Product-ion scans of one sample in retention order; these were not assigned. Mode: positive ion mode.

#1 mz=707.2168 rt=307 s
5-30% at m/z 102.0679 146.0942 168.1062 188.1046 144.0772 166.0900 221.1395 644.0127 199.1256 175.0933 254.1440 87.0443 232.1319 210.1160 155.0997 80.0546 309.1890 265.1650 117.0911 73.0299 131.0718 263.1423 279.8249 276.1552.
above 30% of base peak at m/z 133.0861 177.1122 89.0599 124.0813.

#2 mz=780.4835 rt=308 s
5-30% at m/z 168.1070 199.1275 155.0987 134.0863 117.0922 254.1436 371.2233 210.1206 243.1639 232.1392 265.1669 441.2802 287.1747 222.1474 131.0690 111.0734 219.1254.
above 30% of base peak at m/z 177.1110 133.0874 89.0596 124.0812 157.0851 146.0938 166.0906 221.1384 144.0762 102.0677 188.1022.

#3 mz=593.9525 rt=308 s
below 5% at m/z 235.7938 191.7689 111.0756 265.1602 481.2689 591.3264.
5-30% at m/z 166.0903 146.0939 188.1042 80.0549 144.0793 221.1394 232.1295 168.1072 155.0992 87.0444 178.1164 73.0301 525.2930 254.1425 131.0710 210.1211 199.1251.
above 30% of base peak at m/z 133.0867 89.0599 177.1123 124.0815 102.0677.

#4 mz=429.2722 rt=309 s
5-30% at m/z 335.2390 354.2519 163.1132 211.1472 317.2291 311.1991 199.1491 391.1920 411.2029 169.1025 131.0916 243.1774 320.0837 271.1699 371.2729 227.1421 253.1585 235.1541 251.0922 135.1223 210.1408 278.0126 189.1297.
above 30% of base peak at m/z 427.2142 353.2504 409.2081.

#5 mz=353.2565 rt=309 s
5-30% at m/z 285.1842 181.1030 184.1242 211.1506 144.0917 271.1695 261.1642.
above 30% of base peak at m/z 143.0858 157.1012 235.1494 145.1018 183.1172 185.1325 169.1015 209.1332 170.1087 225.1643 155.0844 227.1426 171.1159 317.2259 199.1499 196.1262 297.1860 245.1517 197.1328 210.1404 253.1630.

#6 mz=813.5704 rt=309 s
below 5% at m/z 144.0788.
5-30% at m/z 335.2388 354.2524 271.1694 390.2726 372.2637 133.0862 336.2398 177.1140 272.1745 407.2806.
above 30% of base peak at m/z 353.2479 389.2693 371.2588.

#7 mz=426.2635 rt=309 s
below 5% at m/z 257.1514.
5-30% at m/z 354.2511 371.2610 408.7470 317.2293 297.1910 390.2646 271.1706 311.2010 336.2436 372.2617 417.2461 399.2403 409.2043 399.7370 389.2720 225.1637 373.2701 245.1536 253.1589 408.2415 227.1454.
above 30% of base peak at m/z 353.2484 335.2367.

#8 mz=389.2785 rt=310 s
5-30% at m/z 227.1432 147.1177 371.2569 311.2019.
above 30% of base peak at m/z 335.2381 353.2470 143.0856 145.1019 133.1019 157.1021 317.2278 199.1490 159.1172 95.0867 169.1016 171.1178 183.1169 211.1482 209.1335 245.1536 185.1339 105.0704 119.0853 197.1335 225.1645 235.1509 131.0872 354.2528.

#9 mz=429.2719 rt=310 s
5-30% at m/z 145.1022 409.2038 354.2533 371.2589 133.1023 245.1547 259.1706 246.1590 293.2314 317.2278 197.1340 137.0985 267.1748 209.1394 339.0242.
above 30% of base peak at m/z 427.2203 353.2496 335.2401.

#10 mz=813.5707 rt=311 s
below 5% at m/z 102.0690 190.1195.
5-30% at m/z 354.2502 335.2396 390.2722 407.2813 271.1704 372.2635 177.1138 133.0863 336.2399 80.0562 124.0820 221.1393 245.1536.
above 30% of base peak at m/z 353.2471 389.2707 371.2602.

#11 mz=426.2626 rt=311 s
5-30% at m/z 371.2588 372.2694 317.2256 253.1559 245.1562 285.1834 399.7360 271.1753 336.2339 346.9095 195.1380 307.2372 408.2477 399.2446 189.1324 227.1848 390.2682 373.2666.
above 30% of base peak at m/z 353.2491 335.2377 354.2483.

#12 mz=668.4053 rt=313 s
5-30% at m/z 166.0905 188.1034 144.0773 221.1407 210.1181 102.0672 190.1199 199.1246 155.1009 117.0920 254.1412 80.0548 175.0914 232.1273 178.1151 73.0302 113.0622 131.0705 159.1030 393.2152 168.1085 349.1794 622.0295.
above 30% of base peak at m/z 133.0867 177.1123 89.0603 146.0940 124.0810.

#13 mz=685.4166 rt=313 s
5-30% at m/z 102.0683 144.0778 221.1393 188.1030 254.1454 146.0951 155.1012 80.0554 199.1244 168.1051 232.1327 265.1526 190.1231 175.0939 276.1594 210.1151 87.0442 353.2010 113.0617 219.1193 353.2339 73.0642 298.1692.
above 30% of base peak at m/z 133.0864 89.0599 177.1136 166.0908 124.0810.

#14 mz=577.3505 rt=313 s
5-30% at m/z 221.1390 166.0900 188.1025 232.1303 80.0541 87.0451 254.1434 210.1160 168.1078 155.0988 131.0699 111.0750 265.1690 218.0990 175.1007 331.1812 481.2592 309.1756 159.1021 73.0315 560.3026.
above 30% of base peak at m/z 133.0865 89.0604 177.1116 124.0804 146.0949 102.0677 144.0768.

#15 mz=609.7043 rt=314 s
5-30% at m/z 155.0983 210.1162 221.1380 146.0936 144.0771 166.0916 199.1259 188.1051 168.1075 73.0296 87.0438 254.1460 178.1152 73.0661 131.0733 569.3141 276.1545 113.0615 134.0902 90.0641 143.0650 80.0545 193.1136.
above 30% of base peak at m/z 133.0860 177.1129 89.0599 102.0676 124.0813.

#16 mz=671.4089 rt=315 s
5-30% at m/z 188.1032 102.0682 221.1369 155.0992 146.0959 166.0904 80.0542 210.1187 190.1212 117.0905 235.7950 254.1438 265.1629 199.1241 168.1091 134.0894 437.2288 73.0656 87.0438 201.1119 298.1701 178.1212 179.1020.
above 30% of base peak at m/z 133.0864 177.1123 124.0813 144.0763 89.0604.

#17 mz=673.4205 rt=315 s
5-30% at m/z 155.0992 221.1396 102.0679 188.1050 124.0805 144.0757 254.1444 210.1202 199.1237 265.1410 80.0566 146.0957 73.0293 221.1154 276.1562 168.1094 131.0699 235.7937 111.0720 234.1442 159.1014 375.1955 177.0837 450.2625.
above 30% of base peak at m/z 133.0863 177.1140 89.0600 166.0896.

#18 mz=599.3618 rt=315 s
5-30% at m/z 221.1400 124.0805 210.1182 87.0452 188.1014 155.0993 146.0933 80.0556 265.1654 73.0290 166.0924 175.0854 276.1548 279.8186 596.2858 597.2964 481.2542 190.1193 263.1493 287.1495 349.1811 236.1282 254.1471.
above 30% of base peak at m/z 133.0865 177.1131 89.0593 102.0685 144.0784.

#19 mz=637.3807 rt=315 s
5-30% at m/z 146.0939 210.1160 221.1386 155.1005 144.0778 166.0913 232.1299 80.0558 168.1077 113.0611 199.1268 117.0932 191.7687 613.3375 73.0300 178.1143 134.0900 131.0711 309.1984 201.1131 164.0984 250.7999.
above 30% of base peak at m/z 133.0867 177.1113 89.0606 124.0815 188.1019 102.0673.

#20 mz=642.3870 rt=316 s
5-30% at m/z 166.0894 188.1040 87.0448 221.1373 144.0782 73.0297 155.0983 168.1079 117.0919 210.1196 80.0567 146.0942 254.1434 232.1302 525.2881 175.0918 393.2082 178.1177 199.1264 276.1606 602.0175 265.1441 353.1628.
above 30% of base peak at m/z 133.0867 89.0608 124.0809 177.1132 102.0677.

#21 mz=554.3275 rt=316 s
5-30% at m/z 146.0954 80.0559 73.0297 175.0885 221.1395 144.0753 232.1293 504.3130 111.0743 188.1055 168.1077 210.1206 350.1844 159.1015 349.1878 485.7680 131.0689 192.0931 195.1232 87.0446 134.0902 245.1339.
above 30% of base peak at m/z 133.0862 89.0612 102.0679 166.0901 124.0811 177.1125.

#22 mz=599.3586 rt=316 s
5-30% at m/z 146.0952 166.0908 596.2955 210.1167 144.0771 102.0680 254.1440 168.1106 134.0908 188.1053 221.1373 155.1000 199.1268 597.2933 73.0287 437.2347 232.1313 215.8641 175.0944 80.0563 90.0612 87.0460 459.2877 212.1374.
above 30% of base peak at m/z 177.1126 133.0855 89.0604 124.0815.

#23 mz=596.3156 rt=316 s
5-30% at m/z 166.0897 146.0940 188.1045 221.1336 144.0780 87.0452 236.1249 175.0955 155.1004 80.0549 199.1256 168.1048 210.1122 254.1415 279.8165 178.1160 233.7822 232.1295 375.1977 392.8828 101.0600 208.1206 594.3206.
above 30% of base peak at m/z 133.0861 89.0606 177.1122 124.0814 102.0686.

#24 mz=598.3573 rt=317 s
5-30% at m/z 596.2921 144.0777 188.1037 146.0954 221.1403 87.0452 73.0303 80.0559 155.0984 254.1434 210.1146 134.0879 117.0914 190.1201 437.2395 137.0645 175.0946 507.2789 219.1203 232.1284 131.0683 235.7939.
above 30% of base peak at m/z 133.0863 89.0601 124.0813 177.1129 102.0681 166.0916.

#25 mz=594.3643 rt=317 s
below 5% at m/z 206.7771.
5-30% at m/z 146.0936 188.1050 221.1376 87.0444 73.0294 80.0543 155.0992 265.1453 191.7702 117.0928 210.1169 437.2357 131.0719 591.3160 175.0925 525.2898 199.1214 303.1704 178.1192 149.0869.
above 30% of base peak at m/z 133.0867 124.0807 89.0608 177.1134 102.0675 166.0900 144.0789.

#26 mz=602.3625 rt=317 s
5-30% at m/z 102.0691 144.0782 146.0971 188.1031 166.0922 87.0454 155.0995 210.1156 80.0563 481.2698 199.1269 168.1054 134.0892 375.2002 221.1412 178.1151 232.1258 74.0334 221.1189 131.0703 159.1022 569.3161 103.0716 189.1099.
above 30% of base peak at m/z 133.0865 177.1126 89.0602 124.0818.

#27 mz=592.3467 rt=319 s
5-30% at m/z 155.1008 221.1372 232.1294 146.0959 199.1243 265.1514 87.0443 117.0931 222.1462 190.1226 276.1584 168.1081 134.0914 210.1209 375.2042 80.0565 525.2837 178.1155 328.1313 152.0769.
above 30% of base peak at m/z 133.0863 177.1126 124.0811 166.0917 102.0690 89.0586 188.1025 144.0773.

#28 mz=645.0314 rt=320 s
5-30% at m/z 221.1194 232.1315 254.1468 168.1089 279.8169 235.7949 117.0924 87.0460 111.0745 188.1054 265.1421 613.3444 118.0950 175.0943 157.0888.
above 30% of base peak at m/z 133.0876 89.0605 124.0815 146.0939 177.1131 155.0997 102.0697 144.0769 166.0917 210.1176 221.1396 199.1263 190.1205.

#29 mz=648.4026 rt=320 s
5-30% at m/z 221.1396 168.1067 146.0950 188.1044 232.1306 210.1180 265.1621 645.0210 166.0901 144.0789 131.0705 254.1461 525.2941 80.0563 175.0941 149.0854 193.1131 190.1167 309.1958 243.1517 192.1007 306.1514.
above 30% of base peak at m/z 133.0858 177.1132 89.0603 124.0816 102.0682 155.0994.

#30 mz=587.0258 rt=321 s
5-30% at m/z 146.0946 221.1411 188.1057 166.0909 144.0797 210.1171 73.0292 155.0987 232.1311 80.0546 115.0772 175.0882 265.1451 113.0621 525.2969 190.1208 254.1408 191.7685 206.7788 122.0642 160.0797 516.3015 87.0452.
above 30% of base peak at m/z 133.0871 89.0602 177.1129 124.0816 102.0673.

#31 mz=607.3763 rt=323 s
5-30% at m/z 155.0990 124.0804 146.0960 80.0547 210.1157 144.0755 199.1230 166.0914 175.0962 232.1297 212.1323 254.1419 265.1447 190.1187 73.0311 117.0945 221.1400 199.0939 134.0899 188.1080 168.1068 90.0642 569.3022 481.2617.
above 30% of base peak at m/z 133.0872 177.1118 89.0602 102.0685.

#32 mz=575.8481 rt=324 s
5-30% at m/z 73.0296 155.1014 146.0928 210.1205 437.2398 80.0562 87.0435 188.1043 221.1347 283.1736 168.1073 137.0630 166.0892 196.0850 222.1407 73.0634 219.1156 120.0478 100.0322 393.1987 213.1115 237.8782.
above 30% of base peak at m/z 133.0864 89.0603 177.1133 102.0682 124.0807 144.0771.

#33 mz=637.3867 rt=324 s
5-30% at m/z 166.0893 102.0676 80.0548 144.0772 188.1027 345.1425 131.0696 155.0996 178.1174 210.1180 232.1299 117.0921 87.0442 73.0285 190.1196 164.0964 254.1430 494.2734 199.1245 168.1065 406.2059 569.3154.
above 30% of base peak at m/z 133.0866 177.1120 146.0945 89.0619 124.0807 221.1399.

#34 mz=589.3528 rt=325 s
5-30% at m/z 146.0941 210.1140 87.0439 188.1041 155.1023 134.0890 437.2433 175.0936 132.9866 73.0283 178.1155 393.2075 131.0731 349.1872 168.1082 159.1077 193.1109 144.0798 343.1683 221.1495 213.1114 284.1400.
above 30% of base peak at m/z 133.0863 89.0599 177.1131 124.0819 166.0912 102.0685.

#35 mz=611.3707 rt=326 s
5-30% at m/z 166.0913 144.0772 155.1018 102.0688 221.1421 210.1187 168.1087 232.1331 190.1204 178.1168 188.1017 259.8896 117.0906 585.1788 146.0970 283.1747 276.1548 73.0286 222.1449 265.1388 566.1642 303.1080 219.1193 514.3011.
above 30% of base peak at m/z 133.0865 124.0814 89.0612 177.1140.

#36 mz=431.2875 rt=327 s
below 5% at m/z 273.1866 413.2285.
5-30% at m/z 393.2108 412.2243 199.1479 213.1646 159.1177 227.1820 147.1180 145.1012 185.1315 394.2151 254.2029 105.0706 81.0708 107.0862 261.1833 247.1658 119.0861 245.1538 171.1192 135.1178 357.2685 239.1800.
above 30% of base peak at m/z 355.2642 429.2320 411.2220 356.2654.

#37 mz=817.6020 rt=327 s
below 5% at m/z 375.2808 391.2841.
5-30% at m/z 374.2777 356.2670.
above 30% of base peak at m/z 355.2639 373.2740.

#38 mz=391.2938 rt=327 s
5-30% at m/z 145.1013 147.1170 159.1176 107.0853 356.2666 119.0870 199.1487 161.1342 109.1015 187.1491 171.1164 261.1846 131.0861 149.1355 95.0856 93.0694 337.2531 227.1815 211.1488 185.1319 193.1195 201.1617 157.1025 215.1792.
above 30% of base peak at m/z 355.2634 213.1649 105.0707 133.1011.

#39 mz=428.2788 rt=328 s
below 5% at m/z 245.1546.
5-30% at m/z 356.2674 373.2741.
above 30% of base peak at m/z 355.2636.

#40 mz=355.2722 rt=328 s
5-30% at m/z 183.1171 187.1490 143.0850 81.0708 93.0700 135.1167 121.1018 169.1024.
above 30% of base peak at m/z 119.0862 145.1020 105.0701 159.1167 147.1168 133.1019 239.1805 107.0857 131.0860 185.1330 199.1488 213.1641 157.1021 171.1174 95.0861 211.1484 254.2025 173.1333 161.1323 91.0550.

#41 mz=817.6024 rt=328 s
below 5% at m/z 391.2834.
5-30% at m/z 356.2673 374.2778.
above 30% of base peak at m/z 355.2639 373.2739.

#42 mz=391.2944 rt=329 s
5-30% at m/z 121.1016 207.1362 171.1170 199.1494 95.0868 157.1024 185.1332 227.1807 214.1653 173.1338 215.1796 109.1010 131.0867 245.1536 81.0713 247.1725 91.0549.
above 30% of base peak at m/z 355.2632 213.1642 145.1020 147.1173 161.1326 133.1016 119.0858 107.0861 159.1173 105.0704 356.2679.

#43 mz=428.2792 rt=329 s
below 5% at m/z 147.1171.
5-30% at m/z 356.2668 373.2751.
above 30% of base peak at m/z 355.2634.

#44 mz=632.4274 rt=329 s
below 5% at m/z 410.2580 483.2669 155.0968 146.0936.
5-30% at m/z 356.2656 133.0860 431.2742 465.2540 374.2784 124.0817 89.0593 177.1134 337.2515 447.2450 419.2623 428.2700 466.2552 166.0898 437.2720 144.0774 632.4198.
above 30% of base peak at m/z 355.2637 373.2745.

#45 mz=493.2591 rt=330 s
below 5% at m/z 420.2265 430.2349 453.2636 438.2380 456.2561.
5-30% at m/z 429.2321 448.2488 483.2606 466.2557 411.2170 484.2681 467.2571 449.2513 393.2046.
above 30% of base peak at m/z 465.2523 447.2430.

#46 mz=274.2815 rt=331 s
5-30% at m/z 133.1007 239.1868 70.0645 84.9584 105.0691 79.0554 85.0301 145.0998 112.9903 231.1434 213.2427 174.0968 231.0702 242.1977 197.1145.
above 30% of base peak at m/z 88.0759 256.2648 102.0918 106.0855.

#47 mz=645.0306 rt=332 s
5-30% at m/z 188.1055 80.0572 144.0757 102.0676 177.1157 254.1431 232.1284 166.0891 221.1393 117.0901 199.1241 350.1841 627.1940 298.1723 496.5095 488.0150 541.8685 265.1455.
above 30% of base peak at m/z 133.0865 89.0614 146.0947 124.0823.

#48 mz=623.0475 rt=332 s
below 5% at m/z 291.9412 89.0600 395.9676 124.0813.
5-30% at m/z 393.9696 455.9918 413.9760 475.9932 541.0079 415.9714 331.9550 457.9864 351.9614 133.0865.
above 30% of base peak at m/z 540.0067 558.0145 477.9892.

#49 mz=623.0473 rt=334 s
5-30% at m/z 475.9958 455.9877 393.9719 541.0100 415.9746 413.9783 331.9557 133.0859 351.9603 457.9840 478.9919 559.0233 89.0599.
above 30% of base peak at m/z 540.0063 558.0176 477.9917.

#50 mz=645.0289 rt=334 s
5-30% at m/z 168.1067 146.0943 232.1334 188.1011 155.1004 199.1281 124.0805 284.1427 393.2018 235.7973 375.2157 210.1132 80.0567 276.1537 415.2533 245.1376 134.0919 178.1174 87.0414 189.1053 350.1708 113.0601 215.8591.
above 30% of base peak at m/z 133.0867 102.0679 89.0590 177.1138 144.0784.

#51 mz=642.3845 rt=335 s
5-30% at m/z 102.0690 146.0952 188.1045 144.0764 155.1001 166.0932 199.1265 255.1510 210.1190 232.1286 331.1785 80.0559 134.0896 168.1073 178.1142 259.8882 73.0302 265.1650 569.3226 304.1678 204.7703 483.9365.
above 30% of base peak at m/z 133.0867 177.1111 89.0601 124.0809.

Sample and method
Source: Homo sapiens
Acquired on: maXis
Preparation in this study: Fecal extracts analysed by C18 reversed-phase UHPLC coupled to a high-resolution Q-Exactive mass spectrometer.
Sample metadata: clinical group: Crohn's disease; material: feces
Data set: IBD Severity Part 2 Human Samples
